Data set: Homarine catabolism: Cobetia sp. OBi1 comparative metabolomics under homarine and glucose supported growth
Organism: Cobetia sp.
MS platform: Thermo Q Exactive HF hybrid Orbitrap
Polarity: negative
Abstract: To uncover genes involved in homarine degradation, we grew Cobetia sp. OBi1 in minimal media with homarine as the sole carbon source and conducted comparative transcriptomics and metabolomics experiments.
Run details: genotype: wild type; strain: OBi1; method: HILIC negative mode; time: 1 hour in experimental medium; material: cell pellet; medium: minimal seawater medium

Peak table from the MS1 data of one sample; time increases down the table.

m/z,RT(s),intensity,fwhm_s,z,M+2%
137.990,736,7.4e4,8,-,-
499.171,736,6.9e4,10,-,-
183.067,736,5.8e4,8,-,-
174.078,736,4.5e4,31,-,-
227.090,736,4.4e4,17,-,-
159.067,737,1.8e5,30,-,-
147.067,737,1.4e5,28,-,-
96.056,737,1.1e5,41,-,-
212.134,737,5.8e4,7,-,-
158.072,737,4.1e4,22,-,-
142.040,737,3.2e4,6,-,-
99.044,737,3.1e4,8,-,-
194.997,740,3.3e4,6,-,-
61.998,741,1.0e5,18,-,-
523.148,741,3.1e4,9,-,-
471.085,741,3.1e4,8,-,-
415.142,742,5.2e4,6,-,-
169.098,742,4.6e4,12,-,-
374.128,742,3.5e4,10,-,-
102.019,742,3.3e4,17,-,-
500.203,742,3.3e4,9,-,-
125.899,743,1.5e5,40,-,-
391.123,743,1.0e5,5,-,-
399.155,743,6.4e4,15,-,-
227.057,743,4.5e4,26,-,-
416.145,744,2.3e5,10,-,-
203.067,744,5.7e4,13,-,-
351.143,744,5.0e4,8,-,-
473.083,744,4.2e4,10,-,-
459.113,744,4.2e4,11,-,-
707.306,744,3.6e4,6,-,-
193.035,744,3.6e4,13,-,-
135.035,744,3.6e4,16,-,-
123.008,744,3.4e4,16,-,-
191.019,744,3.0e4,10,-,-
107.043,745,2.2e5,31,-,-
368.052,745,1.4e5,10,-,-
161.082,745,6.2e4,8,-,-
203.093,745,4.6e4,16,-,-
188.057,745,4.5e4,16,-,-
196.062,745,4.3e4,19,-,-
93.020,745,4.2e4,28,-,-
185.010,745,4.0e4,52,-,-
243.100,745,3.8e4,10,-,-
148.062,745,3.1e4,8,-,-
237.028,746,1.0e5,14,-,-
185.003,746,6.5e4,11,-,-
63.961,746,3.2e4,16,-,-
66.009,747,1.6e5,12,-,-
175.062,747,1.4e5,19,-,-
326.092,747,9.5e4,11,-,-
227.092,747,4.9e4,22,-,-
150.030,747,4.8e4,31,-,-
93.045,747,3.5e4,11,-,-
61.002,748,2.1e5,5,-,-
117.045,748,4.0e4,13,-,-
234.921,748,3.4e4,27,-,-
267.072,750,2.8e5,5,-,-
141.066,750,2.1e5,5,-,-
215.033,750,6.9e4,5,-,-
94.003,750,4.6e4,9,-,-
176.929,750,3.4e4,19,-,-
225.019,750,3.0e4,9,-,-
134.894,751,1.6e5,6,-,-
194.067,751,3.7e4,12,-,-
311.169,751,3.0e4,19,-,-
122.035,752,2.9e5,6,-,-
134.035,752,2.8e5,18,-,-
157.051,752,2.7e5,10,-,-
90.009,752,2.4e5,4,-,-
133.051,752,2.4e5,22,-,-
171.067,752,2.4e5,23,-,-
107.024,752,1.7e5,17,-,-
93.008,752,1.7e5,11,-,-
162.067,752,1.4e5,20,-,-
144.056,752,1.2e5,11,-,-
121.040,752,1.2e5,27,-,-
146.072,752,1.2e5,4,-,-
149.046,752,1.2e5,12,-,-
116.024,752,1.2e5,5,-,-
198.078,752,1.2e5,5,-,-
187.062,752,1.1e5,5,-,-
172.062,752,1.1e5,11,-,-
202.073,752,1.1e5,5,-,-
89.013,752,1.0e5,6,-,-
173.083,752,1.0e5,12,-,-
173.046,752,9.9e4,10,-,-
133.040,752,8.6e4,11,-,-
190.073,752,7.8e4,11,-,-
184.062,752,7.0e4,23,-,-
135.067,752,6.9e4,11,-,-
210.078,752,6.5e4,10,-,-
165.077,752,6.4e4,30,-,-
108.039,752,6.4e4,9,-,-
164.046,752,6.3e4,30,-,-
119.060,752,6.3e4,27,-,-
200.094,752,6.2e4,14,-,-
135.055,752,6.1e4,19,-,-
156.056,752,6.1e4,25,-,-
138.030,752,5.9e4,16,-,-
201.078,752,5.8e4,17,-,-
225.089,752,5.7e4,34,-,-
164.082,752,5.7e4,21,-,-
216.089,752,5.5e4,21,-,-
158.046,752,5.2e4,9,-,-
191.093,752,4.9e4,9,-,-
228.089,752,4.8e4,27,-,-
191.057,752,4.7e4,13,-,-
178.062,752,4.3e4,8,-,-
193.073,752,4.0e4,19,-,-
151.062,752,3.9e4,18,-,-
188.093,752,3.9e4,8,-,-
159.030,752,3.8e4,30,-,-
204.089,752,3.5e4,18,-,-
169.051,752,3.2e4,8,-,-
150.066,753,2.0e5,40,-,-
215.081,753,3.1e4,7,-,-
426.023,754,1.7e5,18,-,-
431.008,754,1.6e5,18,-,-
122.967,754,6.9e4,69,-,-
78.972,754,3.8e4,34,-,-
322.045,755,2.3e5,13,-,-
229.012,755,2.0e5,23,-,-
234.932,755,6.9e4,29,-,-
82.005,755,5.2e4,10,-,-
423.030,755,3.7e4,28,-,-
152.035,756,4.3e4,85,-,-
99.044,756,3.0e4,32,-,-
122.035,757,2.4e5,6,-,-
108.019,757,1.4e5,19,-,-
160.051,757,9.0e4,12,-,-
166.061,757,6.3e4,25,-,-
174.067,757,5.5e4,32,-,-
68.024,757,3.5e4,17,-,-
162.078,757,3.3e4,20,-,-
178.903,758,2.9e4,13,-,-
166.957,759,7.7e4,69,-,-
236.988,759,5.6e4,9,-,-
163.024,759,3.8e4,13,-,-
323.048,759,3.1e4,15,-,-
344.027,759,2.9e4,13,-,-
89.023,760,1.9e5,15,-,-
76.987,762,1.3e5,10,-,-
76.003,762,1.3e5,10,-,-
80.011,762,1.2e5,137,-,-
182.013,763,1.1e5,11,-,-
116.959,763,3.1e4,23,-,-
198.017,764,4.2e4,18,-,-
99.925,764,3.5e4,25,-,-
258.039,765,2.2e5,18,-,-
227.096,765,4.3e4,30,-,-
190.972,765,3.1e4,10,-,-
204.913,765,3.0e4,20,-,-
267.072,766,2.8e5,4,-,-
141.066,766,2.3e5,4,-,-
136.891,766,9.6e4,7,-,-
215.033,766,5.1e4,19,-,-
145.061,766,4.2e4,8,-,-
214.081,767,2.1e5,4,-,-
390.171,767,3.7e4,12,-,-
152.985,769,1.2e5,12,-,-
389.168,770,2.2e5,11,-,-
256.991,770,1.1e5,19,-,-
117.928,771,6.1e4,48,-,-
199.969,771,4.6e4,13,-,-
78.972,772,3.8e4,13,-,-
504.085,773,7.8e4,17,-,-
94.992,773,5.2e4,9,-,-
228.932,773,4.7e4,51,-,-
308.099,773,4.0e4,5,-,-
61.027,774,5.2e4,23,-,-
177.078,775,1.1e5,33,-,-
93.020,775,1.0e5,11,-,-
338.544,775,9.5e4,9,-,-
161.082,775,5.7e4,33,-,-
68.024,775,5.5e4,24,-,-
146.097,775,4.0e4,34,-,-
139.975,775,4.0e4,59,-,-
95.024,776,2.1e5,59,-,-
91.021,776,1.9e5,125,-,-
147.067,776,1.5e5,32,-,-
66.009,776,1.4e5,8,-,-
61.998,776,1.0e5,28,-,-
172.062,776,7.5e4,33,-,-
187.062,776,7.3e4,28,-,-
110.024,776,4.7e4,47,-,-
160.062,776,4.5e4,21,-,-
171.019,776,4.5e4,74,-,-
135.030,776,3.8e4,23,-,-
92.032,776,3.4e4,40,-,-
140.993,776,3.2e4,55,-,-
93.045,776,3.2e4,29,-,-
678.096,777,1.1e5,13,-,-
246.110,777,1.0e5,14,-,-
150.030,777,4.6e4,32,-,-
210.079,777,4.5e4,24,-,-
203.093,777,3.9e4,31,-,-
526.066,777,3.6e4,20,-,-
119.035,777,3.3e4,18,-,-
290.108,777,3.2e4,7,-,-
144.975,778,1.2e5,98,-,-
240.548,778,1.0e5,18,-,-
63.961,778,3.5e4,48,-,-
212.016,779,7.5e4,29,-,-
101.035,779,4.7e4,52,-,-
61.009,779,4.1e4,12,-,-
61.005,779,4.0e4,18,-,-
289.105,780,2.1e5,10,-,-
125.899,780,9.6e4,15,-,-
258.921,782,3.9e4,55,-,-
120.031,782,3.5e4,23,-,-
313.374,782,3.0e4,10,-,-
136.051,783,2.8e5,32,-,-
162.067,783,1.2e5,32,-,-
173.046,783,7.4e4,30,-,-
164.046,783,5.8e4,20,-,-
127.050,783,5.5e4,48,-,-
185.010,783,4.4e4,54,-,-
183.067,783,4.2e4,46,-,-
200.094,783,3.4e4,53,-,-
82.040,784,2.4e5,36,-,-
110.043,784,6.0e4,44,-,-
94.004,784,4.3e4,22,-,-
191.057,784,3.2e4,31,-,-
204.913,784,3.2e4,22,-,-
105.935,785,1.4e5,51,-,-
282.021,785,1.2e5,13,-,-
95.007,785,5.6e4,12,-,-
178.903,785,4.6e4,29,-,-
141.030,785,3.3e4,21,-,-
587.030,786,6.0e4,12,-,-
336.899,786,5.0e4,27,-,-
121.051,787,2.5e5,32,-,-
163.062,787,2.4e5,59,-,-
123.055,787,2.2e5,57,-,-
65.997,787,1.3e5,11,-,-
198.078,787,8.3e4,32,-,-
216.089,787,6.3e4,6,-,-
140.046,787,5.8e4,17,-,-
211.277,787,5.7e4,16,-,-
98.035,787,5.6e4,29,-,-
164.082,787,5.3e4,38,-,-
93.019,787,4.9e4,8,-,-
137.046,787,4.3e4,19,-,-
228.089,787,3.8e4,30,-,-
162.078,787,3.7e4,32,-,-
128.009,787,3.6e4,40,-,-
112.998,788,2.7e5,27,-,-
76.003,788,8.9e4,18,-,-
178.062,788,3.2e4,23,-,-
122.035,789,2.5e5,28,-,-
107.933,789,6.8e4,36,-,-
133.059,789,5.8e4,14,-,-
135.067,789,5.7e4,25,-,-
135.055,789,5.1e4,31,-,-
227.058,789,4.0e4,52,-,-
146.054,789,3.8e4,36,-,-
193.073,789,3.2e4,13,-,-
425.081,790,1.9e5,13,-,-
119.024,790,6.5e4,35,-,-
289.116,790,5.3e4,10,-,-
88.039,791,1.7e5,21,-,-
61.027,791,4.7e4,17,-,-
84.990,791,4.2e4,60,-,-
115.050,791,3.1e4,19,-,-
119.060,792,4.8e4,39,-,-
196.929,792,4.7e4,35,-,-
185.083,792,4.5e4,26,-,-
197.018,792,4.5e4,9,-,-
196.062,792,4.1e4,13,-,-
158.046,792,3.9e4,37,-,-
151.062,792,3.6e4,20,-,-
123.008,792,3.1e4,57,-,-
131.035,793,2.6e5,28,-,-
130.040,793,2.3e5,32,-,-
133.051,793,1.8e5,31,-,-
159.067,793,1.7e5,32,-,-
175.062,793,1.3e5,31,-,-
76.987,793,1.2e5,4,-,-
90.009,793,1.1e5,32,-,-
108.019,793,1.1e5,31,-,-
96.056,793,1.0e5,28,-,-
100.039,793,7.8e4,41,-,-
146.072,793,7.7e4,33,-,-
133.040,793,6.5e4,39,-,-
146.035,793,5.6e4,29,-,-
120.019,793,5.5e4,13,-,-
174.078,793,4.0e4,23,-,-
154.011,793,3.6e4,10,-,-
188.093,793,3.0e4,10,-,-
470.564,794,5.6e4,21,-,-
158.943,794,3.9e4,21,-,-
61.005,794,3.5e4,9,-,-
140.965,795,4.5e4,77,-,-
244.167,795,4.2e4,22,-,-
100.985,797,2.9e5,130,-,-
174.946,797,8.7e4,45,-,-
180.958,797,5.0e4,11,-,-
118.951,797,3.6e4,47,-,-
252.924,797,3.2e4,8,-,-
90.970,798,1.7e5,122,-,-
162.959,798,1.2e5,58,-,-
188.939,798,5.4e4,41,-,-
143.071,798,3.2e4,18,-,-
74.993,800,1.2e5,118,-,-
129.091,800,6.6e4,101,-,-
116.959,800,3.9e4,26,-,-
239.140,800,3.2e4,6,-,-
367.036,801,1.9e5,15,1,-
362.051,801,9.8e4,12,-,-
200.986,801,9.8e4,11,-,-
61.036,801,5.5e4,28,-,-
61.027,801,4.8e4,11,-,-
241.058,801,3.1e4,7,-,-
200.997,802,9.1e4,130,-,-
212.018,802,6.1e4,13,-,-
149.008,803,1.7e5,20,-,-
193.973,803,3.1e4,11,-,-
173.987,804,1.2e5,9,-,-
170.987,804,7.1e4,7,-,-
61.001,805,2.4e5,6,-,-
153.980,805,5.5e4,12,-,-
373.066,805,4.2e4,9,-,-
93.019,805,3.6e4,13,-,-
395.048,806,3.7e4,6,-,-
61.027,806,3.7e4,7,-,-
257.078,806,3.6e4,11,-,-
319.053,807,9.1e4,13,-,-
115.045,807,5.5e4,9,-,-
160.961,807,4.1e4,16,-,-
551.185,807,3.2e4,5,-,-
221.154,807,3.0e4,25,-,-
137.541,808,3.6e4,14,-,-
532.943,808,3.5e4,10,-,-
535.118,808,3.1e4,11,-,-
573.166,809,3.5e4,7,-,-
317.099,810,6.1e4,10,-,-
112.003,810,3.4e4,17,-,-
120.993,811,3.7e4,35,-,-
132.867,811,3.0e4,32,-,-
78.958,812,1.7e5,45,-,-
94.992,812,6.9e4,34,-,-
74.993,813,1.0e5,15,-,-
272.884,813,8.5e4,30,-,-
136.891,813,5.7e4,8,-,-
527.958,813,3.1e4,9,-,-
122.035,814,1.7e5,19,-,-
141.066,814,1.2e5,9,-,-
208.934,814,9.7e4,9,-,-
195.906,814,4.9e4,55,-,-
135.030,814,4.9e4,16,-,-
94.004,814,4.1e4,12,-,-
162.078,814,3.5e4,17,-,-
146.054,814,3.3e4,8,-,-
225.089,814,3.3e4,19,-,-
193.073,814,3.2e4,16,-,-
346.872,814,3.1e4,21,-,-
68.024,814,3.0e4,17,-,-
267.072,815,2.2e5,6,-,-
134.894,815,2.0e5,6,-,-
210.932,815,6.7e4,9,-,-
198.954,815,4.3e4,31,-,-
203.056,815,4.0e4,20,-,-
215.082,815,3.2e4,12,-,-
251.063,815,3.2e4,9,-,-
211.070,816,1.1e5,9,-,-
261.073,817,7.6e4,11,-,-
190.091,819,7.3e4,14,-,-
84.027,819,4.4e4,17,-,-
192.911,819,3.0e4,13,-,-
190.073,820,5.6e4,15,-,-
373.056,821,3.4e4,13,-,-
309.038,821,3.1e4,7,-,-
224.906,821,3.1e4,5,-,-
128.071,821,3.0e4,10,-,-
402.995,822,1.5e5,15,-,-
158.934,822,8.9e4,7,-,-
125.023,822,6.4e4,10,-,-
262.954,823,4.2e4,7,-,-
93.020,823,3.5e4,5,-,-
252.915,824,2.8e5,3,-,-
184.985,824,2.3e5,9,-,-
336.859,824,7.7e4,4,-,-
171.019,824,4.1e4,14,-,-
143.915,824,3.3e4,22,-,-
409.001,825,1.7e5,3,-,-
138.970,825,1.1e5,7,-,-
138.984,825,7.3e4,7,-,-
107.043,826,2.2e5,22,-,-
122.035,826,1.9e5,10,-,-
76.987,826,1.4e5,4,-,-
93.008,826,1.3e5,3,-,-
238.945,828,2.2e5,5,-,-
81.952,830,2.3e5,15,-,-
622.848,830,2.1e5,6,-,-
194.978,830,1.9e5,15,-,-
314.865,831,2.6e5,12,-,-
218.905,831,2.6e5,18,-,-
72.008,831,2.1e5,7,-,-
412.844,832,2.8e5,8,-,-
